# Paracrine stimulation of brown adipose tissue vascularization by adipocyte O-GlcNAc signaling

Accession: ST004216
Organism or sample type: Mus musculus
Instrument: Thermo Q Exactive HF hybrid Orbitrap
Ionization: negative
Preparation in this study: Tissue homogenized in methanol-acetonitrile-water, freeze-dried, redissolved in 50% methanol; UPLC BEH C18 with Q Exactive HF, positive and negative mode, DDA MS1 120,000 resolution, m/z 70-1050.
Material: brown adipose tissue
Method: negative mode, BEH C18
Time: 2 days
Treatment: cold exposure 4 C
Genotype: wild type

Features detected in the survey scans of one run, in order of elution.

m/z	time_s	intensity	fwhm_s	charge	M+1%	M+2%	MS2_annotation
89.0244	9	4.2e5	9	-	-	-
89.0244	13	4.3e5	3	-	-	-
89.0244	18	4.4e5	5	-	-	-
89.0244	19	3.8e5	1	-	-	-
75.0087	19	3.7e5	8	-	-	-
89.0244	21	4.0e5	4	-	-	-
89.0244	25	4.0e5	3	-	-	-
89.0244	26	4.0e5	2	-	-	-
89.0244	30	4.1e5	5	-	-	-
338.9887	34	3.6e6	3	1	6	2	C6H13O12P2-
368.9992	34	8.9e5	3	1	7	-	C7H15O13P2-
275.0211	34	7.7e5	2	-	-	-
146.0456	35	2.5e6	2	-	-	-	C5H9NO4 [M-H]-
132.0300	35	1.6e6	2	-	-	-	C4H7NO4 [M-H]-
275.0170	35	1.2e6	4	1	6	2	C6H12O10P-
194.9273	35	9.3e5	2	-	-	-
96.9602	36	1.0e7	3	-	-	-
356.9898	36	1.7e6	2	1	6	-
366.0262	36	1.3e6	3	1	8	4
336.0157	36	6.6e5	4	-	-	-
98.9558	36	4.2e5	3	-	-	-
96.9695	36	6.2e7	3	1	0	1	H2O4P-
259.0220	36	3.1e7	3	1	6	2
356.9991	36	6.7e6	3	1	6	2	C6H15O13P2-
289.0326	36	2.7e6	3	1	7	2
102.0560	36	2.0e6	2	1	4	-
519.0509	36	1.1e6	2	-	-	-
387.0095	36	4.4e5	3	-	-	-
231.0272	36	3.4e5	3	-	-	-
96.9696	37	6.7e7	3	1	0	1	H2O4P-
146.0459	37	3.1e7	3	1	5	1	C5H9NO4 [M-H]-
133.0143	37	3.0e7	4	1	4	1	C4H5O5-
176.9359	37	2.0e7	2	-	-	-
194.9463	37	2.0e7	2	-	-	-
78.9590	37	1.3e7	3	-	-	-
124.0071	37	4.7e6	2	-	-	-	C2H7NO3S [M-H]-
229.0116	37	4.1e6	3	1	4	-
111.0087	37	3.7e6	4	1	4	-
128.0353	37	3.6e6	3	1	5	-
611.1457	37	3.1e6	3	1	21	15
88.0403	37	1.3e6	3	-	-	-
158.9254	37	1.1e6	2	-	-	-
292.9230	37	1.0e6	2	-	-	-
88.9880	37	8.7e5	3	-	-	-
244.0224	37	7.5e5	3	-	-	-
333.0590	37	7.2e5	4	1	9	-
326.9885	37	6.9e5	2	-	-	-
85.0295	37	6.0e5	4	-	-	-
174.0408	37	5.4e5	3	-	-	-
258.0381	37	5.1e5	3	-	-	-
241.0116	37	4.8e5	3	-	-	-
205.0352	37	4.5e5	6	-	-	-
199.0012	37	3.4e5	3	-	-	-
168.9908	37	3.3e5	3	-	-	-
191.0197	37	3.8e7	5	1	6	1	Citric acid, C6H8O7 [M-H]-
132.0302	37	1.8e7	2	1	4	1	C4H7NO4 [M-H]-
165.0404	37	1.4e7	3	1	5	1
132.9463	37	5.5e6	2	-	-	-
188.0564	37	4.7e6	2	1	7	-
89.0243	37	3.2e6	2	-	-	-
115.0037	37	3.2e6	4	1	4	-	C4H3O4-
273.0377	37	3.1e6	3	1	7	-
102.0560	37	2.6e6	3	1	3	-
606.0736	37	2.3e6	3	1	19	-
324.0933	37	2.1e6	3	1	12	-
134.9434	37	1.9e6	2	-	-	-
129.0194	37	1.9e6	5	1	5	-
140.0119	37	1.7e6	3	-	-	-
147.0299	37	1.6e6	3	1	6	-
296.0077	37	1.4e6	3	1	8	-
300.0486	37	1.3e6	3	1	8	12
171.0064	37	1.2e6	3	-	-	-
135.0299	37	1.1e6	3	-	-	-
425.0802	37	7.7e5	3	1	11	10
160.0616	37	7.2e5	3	-	-	-
305.0683	37	7.0e5	3	-	-	-
110.9853	37	6.6e5	3	-	-	-
280.0352	37	5.5e5	2	-	-	-
211.0011	37	5.3e5	3	-	-	-
237.9884	37	5.1e5	3	-	-	-
105.0193	37	4.2e5	3	-	-	-
299.0041	37	3.6e5	3	-	-	-
387.1170	37	3.5e5	3	-	-	-
75.0087	37	3.4e5	9	-	-	-
195.0509	38	6.5e6	3	1	5	2
221.9841	38	5.0e6	3	-	-	-
384.0367	38	2.3e6	3	1	12	-
202.0720	38	1.9e6	3	1	8	-
124.9914	38	1.1e6	3	-	-	-
185.0125	38	1.1e6	3	-	-	-
168.0431	38	1.1e6	3	-	-	-
308.0983	38	8.7e5	3	1	15	-
122.9759	38	6.7e5	3	-	-	-
445.0524	38	5.7e5	3	-	-	-
196.0284	38	5.5e5	3	-	-	-
176.0564	38	5.2e5	3	-	-	-
213.0168	38	4.7e5	3	-	-	-
161.0456	38	4.5e5	7	-	-	-
312.0251	38	4.0e5	2	-	-	-
314.0184	38	3.4e5	4	-	-	-
124.0074	38	1.8e8	3	1	0	5	C2H7NO3S [M-H]-
249.0218	38	9.3e6	3	1	3	8
215.0327	38	8.9e6	4	1	6	32
245.0428	38	8.2e6	3	1	5	-	C6H14O8P-
214.0485	38	8.2e6	3	1	5	1	C5H13NO6P-
125.0106	38	3.9e6	3	-	-	-
125.0067	38	1.3e6	3	-	-	-
472.0130	38	1.2e6	2	-	-	-
354.0721	38	1.1e6	3	-	-	-
346.9986	38	8.1e5	2	-	-	-
322.0443	38	7.8e5	3	1	12	-
125.0044	38	6.5e5	3	-	-	-
283.0602	38	5.7e5	2	-	-	-
87.0087	38	4.3e5	6	-	-	-
339.0630	38	4.1e5	2	-	-	-
307.0730	38	4.0e5	2	-	-	-
124.0074	39	1.8e8	3	1	0	5	C2H7NO3S [M-H]-
89.0244	39	2.7e7	2	1	3	1
225.0614	39	9.6e6	3	1	7	2
381.1100	39	4.3e6	2	1	9	-
104.0353	39	4.2e6	4	1	3	-
242.0797	39	4.1e6	3	1	6	-
292.0718	39	2.0e6	3	1	9	29
410.1270	39	1.7e6	2	-	-	-
190.0721	39	1.4e6	4	-	-	-
126.9050	39	1.1e6	2	-	-	-
127.0513	39	9.7e5	3	-	-	-
131.0462	39	8.7e5	3	-	-	-
152.0023	39	7.3e5	2	-	-	-
258.0744	39	7.0e5	3	-	-	-
297.0758	39	6.8e5	2	-	-	-
411.0746	39	6.4e5	2	-	-	-
499.0504	39	6.3e5	2	-	-	-
277.0326	39	3.8e5	3	-	-	-
145.0619	39	1.4e7	3	1	4	-	Glutamine, C5H10N2O3 [M-H]-
302.1008	39	6.3e6	3	1	8	-	C9H21NO8P-
286.0599	39	5.5e6	3	1	7	3	C8H16NO8S-
179.0561	39	4.4e6	4	1	6	-
271.0036	39	3.7e6	3	-	-	-
146.0823	39	3.2e6	3	1	6	-
285.1122	39	2.7e6	2	1	6	-
108.0125	39	1.0e6	3	-	-	-
256.0494	39	8.8e5	2	-	-	-
196.0745	39	8.4e5	3	-	-	-
74.0247	39	8.0e5	4	-	-	-
187.0419	39	6.5e5	2	-	-	-
185.0220	39	6.1e5	2	-	-	-
252.0545	39	4.8e5	2	-	-	-
173.0091	40	6.7e6	2	1	6	-
206.1033	40	3.8e6	3	1	8	-
181.9660	40	1.6e6	2	-	-	-
286.9775	40	1.2e6	3	-	-	-
243.9659	40	1.1e6	3	-	-	-
275.0535	40	1.1e6	2	-	-	-
142.9986	40	5.4e5	3	-	-	-
183.9631	40	4.5e5	2	-	-	-
364.0917	40	4.3e5	2	-	-	-
174.0884	40	3.6e5	3	-	-	-
292.0582	40	3.3e5	2	-	-	-
277.0507	40	3.2e5	2	-	-	-
88.0404	40	6.9e6	2	1	4	-
118.0510	40	5.5e6	3	1	4	-
269.0875	40	2.4e6	2	-	-	-
323.0284	40	2.4e6	3	1	11	-
139.9846	40	2.1e6	3	-	-	-
189.0577	40	9.9e5	2	-	-	-
298.1140	40	9.6e5	2	-	-	-
256.0590	40	6.8e5	2	-	-	-
277.0585	40	6.5e5	2	-	-	-
201.0380	40	4.8e5	2	-	-	-
228.0641	40	4.5e5	6	-	-	-
239.0770	40	4.1e5	3	-	-	-
157.0367	40	3.8e5	2	-	-	-
236.0207	40	3.7e5	3	-	-	-
154.0623	41	6.3e6	3	1	6	-	histidine, C6H9N3O2 [M-H]-
198.0496	41	4.5e6	3	1	6	3
130.0622	41	4.4e6	2	-	-	-
362.0505	41	2.3e6	2	1	12	-
189.0405	41	1.1e6	3	-	-	-
213.0492	41	7.0e5	4	-	-	-
71.0138	41	4.2e5	3	-	-	-
191.0733	41	4.2e5	3	-	-	-
188.0208	41	4.2e5	2	-	-	-
230.0643	41	3.8e5	2	-	-	-
347.0398	41	2.5e7	2	1	10	1	Inosine-5'-monophosphate, C10H13N4O8P [M-H]-
167.0211	41	1.4e7	2	1	5	-	Uric acid, C5H4N4O3 [M-H]-
88.0404	41	9.1e6	2	1	3	-
243.0620	41	6.2e6	2	1	9	-
369.0217	41	4.4e6	2	1	9	-
199.0376	41	3.5e6	2	-	-	-
103.0401	41	2.8e6	2	-	-	-
384.9955	41	2.4e6	2	1	11	7
147.0300	41	1.8e6	3	-	-	-
114.0560	41	1.7e6	2	-	-	-
125.0179	41	1.3e6	2	-	-	-
130.0510	41	1.1e6	2	-	-	-
346.0557	41	1.0e6	2	-	-	-
452.9826	41	9.9e5	3	-	-	-
437.0087	41	8.8e5	2	1	14	-
119.0350	41	8.7e5	3	-	-	-
